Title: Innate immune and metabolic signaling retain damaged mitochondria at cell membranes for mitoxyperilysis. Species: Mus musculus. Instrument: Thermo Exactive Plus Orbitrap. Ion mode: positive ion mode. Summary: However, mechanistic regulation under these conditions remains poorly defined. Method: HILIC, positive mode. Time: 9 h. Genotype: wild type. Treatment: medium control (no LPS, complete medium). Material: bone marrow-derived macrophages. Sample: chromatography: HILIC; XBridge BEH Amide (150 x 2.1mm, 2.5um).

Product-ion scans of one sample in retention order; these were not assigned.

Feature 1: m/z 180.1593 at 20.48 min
{"mz_array": [78.8793, 99.0917, 154.8665], "intensity_array": [1000, 898, 810]}

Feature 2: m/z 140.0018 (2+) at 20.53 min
{"mz_array": [56.9651, 74.0964, 98.9753, 116.9859, 134.9965, 153.0071], "intensity_array": [139, 30, 1000, 822, 408, 43]}

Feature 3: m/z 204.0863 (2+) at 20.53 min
{"mz_array": [60.0446, 61.0286, 81.0334, 84.0444, 85.0284, 96.0444, 97.0285, 98.0600, 109.0284, 126.0550, 127.0391, 138.0550, 144.0656, 168.0654, 186.0761, 204.0865], "intensity_array": [11, 48, 18, 443, 11, 97, 41, 92, 31, 733, 50, 1000, 406, 87, 30, 28]}

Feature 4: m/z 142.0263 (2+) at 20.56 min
{"mz_array": [55.0546, 57.0702, 59.0494, 59.0607, 60.0446, 72.4002, 77.4174, 83.0854, 96.0890, 100.9713, 100.9797, 101.0961, 101.2431, 113.2688, 114.0915, 118.9670, 118.9819, 119.0189, 136.0012, 136.9929, 137.2510, 142.0265], "intensity_array": [458, 1000, 25, 20, 119, 14, 14, 108, 16, 29, 19, 112, 15, 16, 28, 23, 32, 77, 13, 22, 15, 146]}

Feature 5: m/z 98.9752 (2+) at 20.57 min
{"mz_array": [56.9651, 91.6232, 98.9753, 116.9859], "intensity_array": [1000, 10, 538, 424]}

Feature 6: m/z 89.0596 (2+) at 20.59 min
{"mz_array": [58.0290, 59.6866, 63.5936, 68.5588, 72.0445, 86.8501, 89.0597, 91.6213, 99.0457, 100.5246, 104.5641, 108.5330], "intensity_array": [118, 22, 24, 21, 104, 26, 1000, 68, 29, 33, 27, 29]}

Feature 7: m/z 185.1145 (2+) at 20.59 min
{"mz_array": [60.0810, 61.0781, 61.0844, 72.0764, 86.0964, 87.0998, 98.9841, 105.1103, 124.9999, 126.0032, 185.1147], "intensity_array": [109, 18, 127, 21, 36, 1000, 44, 27, 484, 302, 146]}

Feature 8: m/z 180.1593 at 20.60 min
{"mz_array": [63.1734, 68.4918, 68.6744, 69.3001, 71.3621, 71.8801, 82.7363, 84.3645, 112.5792, 118.6511, 149.9019, 152.3424, 169.7498], "intensity_array": [764, 693, 727, 783, 724, 824, 872, 993, 857, 997, 888, 860, 1000]}

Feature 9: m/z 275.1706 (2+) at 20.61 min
{"mz_array": [57.0702, 71.0856, 84.0444, 84.0808, 101.0710, 101.1073, 102.0913, 112.0757, 129.1022, 130.0499, 130.0863, 147.0764, 147.1128, 239.1499, 240.1341, 257.1607, 258.1446, 275.1710], "intensity_array": [12, 14, 20, 1000, 22, 106, 14, 12, 236, 61, 15, 96, 27, 12, 15, 12, 44, 35]}

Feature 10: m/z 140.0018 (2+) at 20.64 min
{"mz_array": [56.9651, 74.0964, 98.9753, 116.9859, 134.9965, 153.0071], "intensity_array": [140, 42, 1000, 826, 392, 41]}

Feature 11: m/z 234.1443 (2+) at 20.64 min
{"mz_array": [60.0447, 84.0808, 85.0648, 101.1074, 102.0914, 129.1022, 130.0863, 147.1129, 216.1341, 217.1182, 234.1447], "intensity_array": [16, 1000, 18, 50, 26, 139, 41, 54, 16, 42, 43]}

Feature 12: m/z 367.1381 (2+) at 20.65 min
{"mz_array": [60.0810, 86.0964, 104.1070, 124.9998, 138.0550, 139.0583, 168.0064, 184.0733, 197.0597, 198.0891], "intensity_array": [14, 48, 236, 18, 11, 14, 14, 1000, 34, 11]}

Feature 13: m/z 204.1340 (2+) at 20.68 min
{"mz_array": [84.0444, 84.0808, 101.1074, 126.0550, 129.1023, 138.0551, 144.0656, 170.0813, 187.1078, 204.1343], "intensity_array": [30, 1000, 23, 42, 89, 50, 23, 14, 130, 70]}

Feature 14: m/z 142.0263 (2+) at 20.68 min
{"mz_array": [52.7197, 55.0546, 57.0702, 59.0494, 60.0447, 62.1250, 78.5481, 83.0855, 91.6218, 100.0277, 100.9715, 100.9798, 101.0086, 101.0962, 111.7541, 114.0915, 118.7643, 119.0191, 124.4176, 132.8613, 142.0265, 148.6599], "intensity_array": [12, 409, 1000, 13, 129, 11, 11, 92, 58, 13, 13, 13, 15, 53, 12, 30, 14, 94, 14, 12, 120, 13]}

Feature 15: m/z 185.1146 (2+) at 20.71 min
{"mz_array": [60.0810, 61.0844, 72.0763, 86.0964, 87.0998, 98.9841, 105.1104, 124.9999, 126.0032, 185.1148], "intensity_array": [101, 151, 22, 39, 1000, 34, 29, 502, 280, 129]}

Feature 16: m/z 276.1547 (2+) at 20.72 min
{"mz_array": [70.0652, 82.0652, 84.0444, 84.0808, 85.0841, 101.1074, 102.0914, 102.1108, 129.1022, 130.0500, 130.0863, 147.0766, 147.1129, 148.0798, 149.1073, 167.1180, 213.1234, 214.1073, 258.1448, 259.1286, 276.1546], "intensity_array": [12, 11, 105, 1000, 123, 19, 15, 11, 80, 161, 761, 20, 294, 16, 17, 203, 165, 16, 23, 116, 11]}

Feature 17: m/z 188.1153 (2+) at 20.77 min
{"mz_array": [56.0498, 60.0810, 84.0444, 84.0808, 85.0284, 85.0842, 100.0757, 100.5916, 102.0550, 114.5890, 117.1022, 130.0499, 133.5969, 142.1103, 156.1076, 165.1129, 169.0973, 179.1105, 183.1494, 188.1159, 228.1706, 246.1808], "intensity_array": [153, 181, 1000, 118, 108, 114, 166, 766, 743, 156, 396, 383, 969, 111, 385, 425, 469, 89, 675, 148, 389, 200]}

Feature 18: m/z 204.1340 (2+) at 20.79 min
{"mz_array": [84.0444, 84.0808, 101.1073, 126.0550, 129.1022, 138.0550, 144.0656, 170.0813, 187.1077, 204.1342], "intensity_array": [34, 1000, 21, 46, 79, 34, 13, 14, 147, 63]}

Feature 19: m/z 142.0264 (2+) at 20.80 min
{"mz_array": [55.0546, 55.7541, 57.0702, 57.2966, 60.0446, 72.0808, 81.9929, 83.0855, 84.0214, 94.9764, 101.0963, 110.5660, 112.4807, 114.0915, 119.0191, 122.8912, 124.7209, 133.1256, 142.0265, 160.0454, 161.5830], "intensity_array": [483, 12, 1000, 13, 148, 15, 15, 123, 15, 15, 108, 16, 14, 17, 61, 14, 15, 15, 145, 23, 16]}

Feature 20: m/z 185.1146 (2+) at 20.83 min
{"mz_array": [60.0810, 61.0781, 61.0844, 72.0763, 86.0964, 87.0998, 98.9841, 105.1104, 124.9998, 126.0032, 185.1148], "intensity_array": [98, 16, 125, 21, 30, 1000, 30, 27, 444, 283, 124]}

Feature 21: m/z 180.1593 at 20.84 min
{"mz_array": [68.0108, 72.8817, 111.0070, 119.1003, 122.9272, 123.1616, 163.8660], "intensity_array": [829, 712, 780, 909, 939, 960, 1000]}

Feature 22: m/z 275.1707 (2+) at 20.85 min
{"mz_array": [57.0702, 71.0856, 84.0444, 84.0808, 101.0710, 101.1073, 102.0914, 112.0757, 129.0660, 129.1022, 130.0499, 130.0865, 147.0764, 147.1129, 149.0236, 239.1499, 240.1340, 241.1176, 257.1606, 258.1446, 275.1711], "intensity_array": [19, 27, 20, 1000, 24, 113, 12, 16, 13, 252, 65, 17, 103, 32, 13, 10, 16, 15, 13, 43, 36]}

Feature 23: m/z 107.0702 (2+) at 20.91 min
{"mz_array": [51.5672, 57.9467, 63.0442, 65.2633, 69.1754, 84.3560, 87.6957, 89.0596, 89.6878, 91.0541, 91.6232, 97.2907, 99.5102, 101.0754, 102.6231, 107.0703, 110.9233, 121.9455, 124.5058], "intensity_array": [25, 31, 120, 25, 29, 26, 27, 1000, 28, 41, 36, 32, 37, 28, 29, 41, 26, 30, 29]}

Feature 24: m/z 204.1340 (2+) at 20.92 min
{"mz_array": [61.0286, 84.0444, 84.0808, 96.0444, 98.0601, 101.1074, 112.0757, 126.0550, 129.1022, 138.0550, 141.1023, 144.0655, 168.0656, 170.0814, 187.1077, 204.1343], "intensity_array": [16, 112, 1000, 10, 11, 23, 10, 173, 86, 132, 14, 55, 11, 11, 150, 69]}

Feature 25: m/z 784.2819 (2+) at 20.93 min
{"mz_array": [121.0284, 126.0549, 138.0550, 139.0583, 144.0656, 151.0388, 167.0339, 168.0655, 169.0688, 179.0339, 186.0761, 196.0607, 197.0444, 204.0866, 205.0901, 214.0710, 215.0549, 232.0814, 256.0813, 274.0917, 292.1021, 366.1389], "intensity_array": [90, 364, 1000, 38, 100, 23, 92, 505, 23, 46, 289, 33, 78, 875, 38, 23, 25, 24, 29, 185, 46, 92]}

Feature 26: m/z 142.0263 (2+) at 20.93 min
{"mz_array": [53.7317, 55.0546, 57.0702, 57.0905, 59.0494, 60.0446, 64.0724, 65.5187, 67.9098, 69.8258, 73.4766, 74.3152, 83.0855, 94.5565, 96.0442, 101.0084, 101.0961, 114.0917, 118.9675, 119.0189, 129.6247, 142.0264], "intensity_array": [12, 505, 1000, 12, 29, 137, 11, 13, 13, 13, 12, 12, 97, 13, 18, 23, 81, 20, 16, 54, 14, 104]}

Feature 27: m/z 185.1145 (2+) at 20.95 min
{"mz_array": [60.0810, 61.0843, 72.0763, 86.0964, 87.0998, 98.9841, 105.1103, 124.9998, 126.0031, 185.1147], "intensity_array": [104, 133, 31, 30, 1000, 37, 31, 455, 278, 198]}

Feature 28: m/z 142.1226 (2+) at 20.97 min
{"mz_array": [55.0546, 57.0702, 58.5186, 60.0446, 72.0808, 75.4797, 76.1945, 83.0855, 87.5747, 101.0961, 114.4020, 117.9292, 118.9673, 119.0189, 124.8243, 127.6099, 127.8210, 130.1954, 142.1226, 146.0176, 148.4985, 160.0455], "intensity_array": [449, 1000, 14, 157, 13, 13, 15, 125, 13, 75, 15, 15, 13, 73, 14, 14, 14, 14, 173, 16, 14, 25]}

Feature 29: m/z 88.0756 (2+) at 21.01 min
{"mz_array": [56.0498, 60.0446, 70.0652, 71.0492, 72.9981, 88.0757], "intensity_array": [12, 23, 247, 5, 43, 1000]}

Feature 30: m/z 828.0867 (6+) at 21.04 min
{"mz_array": [344.1268, 355.1605, 368.1922, 391.1977, 415.1642, 424.2190, 442.2291, 514.2620, 525.2668, 543.2793, 544.2075, 585.2515, 619.3034, 625.2941, 638.3498, 656.3599, 657.2887, 785.4008, 787.3309, 831.3934, 916.3707, 1042.5035], "intensity_array": [853, 439, 354, 268, 576, 470, 608, 352, 301, 310, 1000, 434, 424, 336, 269, 427, 358, 383, 321, 306, 447, 304]}

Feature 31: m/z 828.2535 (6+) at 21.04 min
{"mz_array": [344.1267, 355.1606, 368.1915, 391.1970, 415.1646, 424.2187, 442.2291, 497.2328, 514.2620, 525.2676, 543.2800, 544.2076, 545.2103, 585.2511, 619.3035, 625.2920, 656.3606, 785.3987, 787.3284, 916.3691, 1042.5061, 1043.4940], "intensity_array": [704, 348, 225, 216, 444, 358, 359, 213, 250, 228, 260, 1000, 267, 435, 381, 282, 288, 225, 307, 346, 253, 215]}

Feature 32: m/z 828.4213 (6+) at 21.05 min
{"mz_array": [344.1268, 355.1606, 368.1919, 415.1642, 424.2182, 442.2296, 514.2620, 525.2666, 543.2801, 544.2073, 545.2103, 585.2502, 619.3027, 625.2927, 643.3025, 656.3604, 657.2913, 785.4022, 787.3291, 845.4355, 916.3695, 1042.5038], "intensity_array": [938, 473, 347, 602, 462, 479, 358, 287, 360, 1000, 347, 511, 463, 355, 289, 461, 413, 302, 493, 292, 512, 333]}

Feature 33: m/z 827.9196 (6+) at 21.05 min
{"mz_array": [344.1270, 355.1604, 368.1918, 415.1639, 424.2189, 442.2289, 497.2347, 514.2614, 525.2662, 543.2780, 544.2076, 585.2520, 619.3052, 625.2939, 638.3495, 643.3036, 656.3614, 657.2902, 785.4019, 787.3293, 916.3702, 1042.5023], "intensity_array": [815, 406, 302, 583, 444, 579, 307, 319, 282, 357, 1000, 447, 355, 321, 274, 270, 406, 257, 300, 398, 451, 295]}

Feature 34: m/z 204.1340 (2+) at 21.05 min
{"mz_array": [61.0286, 84.0444, 84.0808, 98.0601, 126.0550, 129.1022, 130.0863, 138.0550, 141.1022, 144.0656, 147.1131, 187.1077, 204.1342], "intensity_array": [14, 137, 1000, 29, 166, 55, 55, 155, 353, 55, 21, 102, 58]}

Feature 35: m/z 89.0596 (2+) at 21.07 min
{"mz_array": [55.5587, 56.1421, 58.0290, 64.9501, 71.0686, 72.0444, 72.9450, 82.5076, 89.0597, 90.9449, 91.5229, 91.6204, 91.6230, 94.4597, 95.5089, 101.7099], "intensity_array": [21, 18, 38, 21, 31, 58, 21, 25, 1000, 24, 25, 31, 41, 28, 22, 25]}

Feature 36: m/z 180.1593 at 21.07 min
{"mz_array": [56.0720, 58.9593, 63.0865, 70.0046, 151.8707, 168.9304, 171.1257], "intensity_array": [784, 1000, 874, 892, 997, 907, 986]}

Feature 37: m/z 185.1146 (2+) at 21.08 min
{"mz_array": [60.0810, 61.0844, 72.0763, 86.0964, 87.0998, 98.9842, 105.1104, 124.9999, 126.0032, 185.1148], "intensity_array": [100, 117, 21, 31, 1000, 45, 24, 449, 262, 247]}

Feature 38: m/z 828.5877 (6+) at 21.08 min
{"mz_array": [344.1270, 355.1603, 368.1925, 386.2032, 415.1644, 424.2186, 442.2292, 525.2659, 543.2797, 544.2079, 545.2097, 585.2523, 619.3031, 625.2911, 638.3495, 656.3612, 657.2911, 785.4005, 831.3903, 845.4329, 916.3677, 959.5471], "intensity_array": [1000, 419, 299, 304, 510, 486, 460, 287, 260, 924, 376, 468, 357, 383, 273, 312, 349, 273, 297, 255, 307, 260]}

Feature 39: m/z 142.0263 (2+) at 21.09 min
{"mz_array": [55.0546, 57.0702, 59.0494, 60.0446, 66.9043, 69.8449, 75.3739, 83.0855, 85.7387, 91.6242, 94.3787, 96.6065, 101.0960, 114.0914, 118.9672, 119.0189, 126.1864, 142.0263, 153.3314], "intensity_array": [524, 1000, 20, 197, 13, 13, 11, 139, 14, 14, 13, 15, 117, 19, 52, 57, 14, 77, 14]}

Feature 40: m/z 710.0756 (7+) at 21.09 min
{"mz_array": [344.1268, 355.1613, 368.1923, 391.1966, 415.1642, 424.2188, 442.2297, 525.2688, 543.2784, 544.2070, 585.2503, 628.3659, 638.3525, 656.3623, 657.2928, 716.2919, 767.3944, 787.3301, 822.3953, 916.3723, 958.5292, 1176.5232], "intensity_array": [887, 495, 272, 281, 638, 456, 537, 381, 439, 1000, 916, 305, 315, 396, 345, 303, 240, 280, 255, 342, 325, 304]}

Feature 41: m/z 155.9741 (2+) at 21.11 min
{"mz_array": [70.9579, 83.0603, 93.0447, 95.0603, 110.0713, 111.9844, 132.9583, 150.9688, 155.9742], "intensity_array": [33, 28, 15, 67, 1000, 37, 98, 76, 11]}

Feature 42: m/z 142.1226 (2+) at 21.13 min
{"mz_array": [54.3565, 54.6760, 55.0546, 57.0702, 57.8162, 60.0447, 63.8231, 63.9454, 69.6336, 72.7541, 83.0855, 95.7436, 101.0084, 101.0962, 105.8240, 111.8695, 114.0914, 118.9674, 119.0191, 124.0834, 142.1229, 144.9665], "intensity_array": [12, 11, 432, 1000, 10, 160, 11, 12, 11, 12, 164, 14, 14, 99, 12, 11, 21, 33, 66, 13, 143, 13]}

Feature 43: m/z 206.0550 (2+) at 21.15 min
{"mz_array": [86.0964, 116.0529, 146.9818, 164.9922, 206.0553], "intensity_array": [318, 17, 1000, 14, 189]}

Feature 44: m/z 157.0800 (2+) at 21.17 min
{"mz_array": [68.9973, 83.0604, 84.0637, 95.0603, 96.0638, 97.0649, 97.1010, 110.0714, 111.0077, 111.0688, 111.0747, 139.0027, 157.0801], "intensity_array": [34, 20, 20, 22, 47, 19, 12, 218, 111, 213, 1000, 62, 239]}

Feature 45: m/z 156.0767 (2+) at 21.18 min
{"mz_array": [83.0604, 93.0448, 95.0604, 110.0713, 132.9583, 156.0768], "intensity_array": [28, 14, 63, 1000, 12, 205]}

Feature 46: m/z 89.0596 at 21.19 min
{"mz_array": [58.0291, 72.0444, 78.0714, 89.0597], "intensity_array": [48, 129, 25, 1000]}

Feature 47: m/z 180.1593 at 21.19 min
{"mz_array": [50.0455, 69.0855, 85.9411, 103.9705], "intensity_array": [742, 747, 770, 1000]}

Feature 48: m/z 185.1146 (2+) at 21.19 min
{"mz_array": [60.0811, 61.0844, 72.0764, 86.0965, 87.0998, 98.9841, 105.1104, 124.9999, 126.0032, 185.1149], "intensity_array": [111, 131, 14, 33, 1000, 37, 29, 460, 271, 341]}

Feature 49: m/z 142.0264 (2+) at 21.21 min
{"mz_array": [50.7729, 55.0546, 57.0702, 57.0939, 59.0494, 60.0446, 62.8117, 76.8132, 83.0855, 89.0977, 89.7719, 89.9783, 90.6393, 101.0083, 101.0962, 104.3409, 110.1576, 114.0914, 119.0190, 124.6246, 127.4925, 142.0266], "intensity_array": [14, 352, 1000, 12, 18, 109, 12, 12, 130, 12, 11, 12, 13, 14, 75, 12, 13, 20, 65, 13, 13, 81]}

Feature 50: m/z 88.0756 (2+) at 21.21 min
{"mz_array": [56.0498, 60.0447, 70.0652, 71.0491, 72.9981, 88.0757], "intensity_array": [7, 31, 281, 7, 38, 1000]}

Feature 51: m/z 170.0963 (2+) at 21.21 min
{"mz_array": [59.0607, 68.0496, 70.0652, 72.0808, 83.0605, 92.0495, 93.0573, 96.0680, 97.0763, 109.0761, 111.0917, 124.0870, 126.1027, 170.0968], "intensity_array": [14, 22, 34, 77, 18, 73, 83, 26, 14, 91, 268, 593, 8, 1000]}

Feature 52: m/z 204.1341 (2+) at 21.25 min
{"mz_array": [61.0286, 84.0444, 84.0808, 96.0444, 98.0600, 126.0550, 129.1024, 130.0864, 138.0551, 141.1023, 144.0656, 147.1129, 168.0656, 187.1077, 204.1341], "intensity_array": [15, 138, 1000, 13, 36, 267, 62, 98, 210, 589, 88, 42, 27, 90, 86]}

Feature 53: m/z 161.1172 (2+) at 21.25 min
{"mz_array": [53.9233, 57.0702, 61.9217, 72.0807, 75.0904, 75.7268, 83.5404, 87.0442, 102.1607, 106.3549, 108.2682, 109.4744, 110.5121, 116.0706, 119.0856, 124.5311, 133.0647, 133.1013, 134.3807, 163.4019, 168.0179, 179.0650], "intensity_array": [51, 85, 49, 53, 51, 51, 48, 1000, 50, 63, 58, 52, 53, 71, 87, 54, 104, 116, 58, 77, 63, 58]}

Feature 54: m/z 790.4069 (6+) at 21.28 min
{"mz_array": [327.2024, 391.1937, 519.2888, 530.1921, 569.2567, 605.5508, 648.3308, 773.3101, 776.3873, 777.3889, 787.9038, 788.4031, 886.3605, 905.4312, 906.4349, 1018.5165, 1119.5651, 1120.5675, 1248.6074, 1249.6108, 1574.8051, 1575.8091], "intensity_array": [300, 278, 684, 638, 403, 401, 322, 344, 625, 277, 422, 374, 541, 1000, 508, 477, 828, 506, 644, 476, 623, 658]}

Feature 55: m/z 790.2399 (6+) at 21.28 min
{"mz_array": [327.2026, 391.1940, 519.2891, 530.1918, 569.2562, 605.5502, 648.3300, 773.3115, 776.3878, 787.9011, 788.4048, 886.3588, 905.4310, 906.4347, 1018.5172, 1119.5643, 1120.5658, 1248.6067, 1249.6088, 1574.8054, 1575.8055, 1576.8114], "intensity_array": [277, 298, 761, 530, 355, 378, 362, 300, 658, 370, 341, 573, 964, 429, 555, 1000, 476, 685, 424, 807, 663, 291]}

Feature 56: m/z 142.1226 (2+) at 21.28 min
{"mz_array": [50.7318, 53.0025, 55.0546, 56.6463, 57.0702, 59.8212, 60.0447, 62.5071, 67.6178, 75.3602, 83.0856, 90.5567, 92.5322, 101.0963, 114.0914, 118.9674, 119.0191, 121.3950, 121.4745, 137.0298, 142.1228, 160.0455], "intensity_array": [17, 13, 426, 15, 1000, 18, 177, 15, 15, 14, 135, 14, 16, 30, 21, 34, 74, 20, 18, 29, 189, 31]}

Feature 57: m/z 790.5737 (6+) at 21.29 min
{"mz_array": [391.1939, 519.2891, 530.1920, 569.2565, 605.5497, 648.3309, 776.3879, 777.3890, 787.9039, 788.4046, 886.3577, 905.4310, 906.4324, 1018.5151, 1019.5163, 1119.5637, 1120.5670, 1248.6058, 1249.6104, 1574.8026, 1575.8086, 1576.8147], "intensity_array": [299, 671, 498, 425, 412, 351, 691, 303, 312, 442, 536, 1000, 461, 402, 310, 760, 671, 579, 543, 639, 676, 383]}

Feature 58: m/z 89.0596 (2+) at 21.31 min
{"mz_array": [57.8384, 58.0290, 72.0445, 72.0808, 73.0647, 74.9547, 80.6123, 89.0598, 90.7669, 90.8813, 91.6208], "intensity_array": [23, 41, 129, 51, 21, 23, 22, 1000, 22, 23, 23]}

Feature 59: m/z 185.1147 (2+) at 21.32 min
{"mz_array": [60.0811, 61.0781, 61.0844, 72.0763, 86.0964, 87.0998, 98.9841, 105.1105, 124.9999, 126.0032, 129.0182, 185.1149], "intensity_array": [101, 16, 115, 16, 32, 1000, 39, 31, 481, 265, 17, 398]}

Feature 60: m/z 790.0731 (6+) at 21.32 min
{"mz_array": [391.1941, 401.1493, 519.2891, 530.1921, 569.2564, 605.5505, 648.3304, 773.3116, 776.3866, 787.9033, 788.4034, 886.3582, 905.4308, 906.4339, 1018.5176, 1019.5152, 1119.5642, 1120.5657, 1248.6077, 1249.6116, 1574.8030, 1575.8047], "intensity_array": [233, 197, 621, 485, 386, 291, 294, 319, 556, 341, 280, 509, 1000, 390, 570, 214, 876, 432, 765, 405, 687, 521]}

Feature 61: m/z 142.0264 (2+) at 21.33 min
{"mz_array": [53.1248, 54.8326, 55.0546, 56.9475, 57.0702, 59.0494, 59.0606, 60.0446, 64.7649, 70.0651, 79.4940, 83.0856, 84.3119, 91.6230, 101.0962, 114.0914, 117.7217, 118.9674, 119.0191, 142.0266, 163.3358], "intensity_array": [14, 12, 421, 14, 1000, 30, 17, 148, 17, 15, 17, 151, 19, 33, 87, 22, 16, 36, 90, 100, 17]}

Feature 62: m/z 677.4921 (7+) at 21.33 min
{"mz_array": [327.2024, 391.1933, 519.2891, 530.1933, 569.2575, 570.2612, 644.2713, 648.3296, 689.3553, 776.3877, 777.3905, 787.9030, 886.3593, 905.4308, 906.4317, 1018.5136, 1119.5643, 1120.5637, 1248.6084, 1249.6072, 1574.7958, 1575.8068], "intensity_array": [285, 371, 913, 349, 729, 259, 285, 401, 313, 770, 277, 452, 403, 1000, 396, 541, 817, 452, 728, 484, 427, 508]}

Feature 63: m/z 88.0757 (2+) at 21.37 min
{"mz_array": [56.0498, 60.0447, 70.0652, 71.0492, 72.9980, 88.0757], "intensity_array": [13, 30, 271, 6, 37, 1000]}
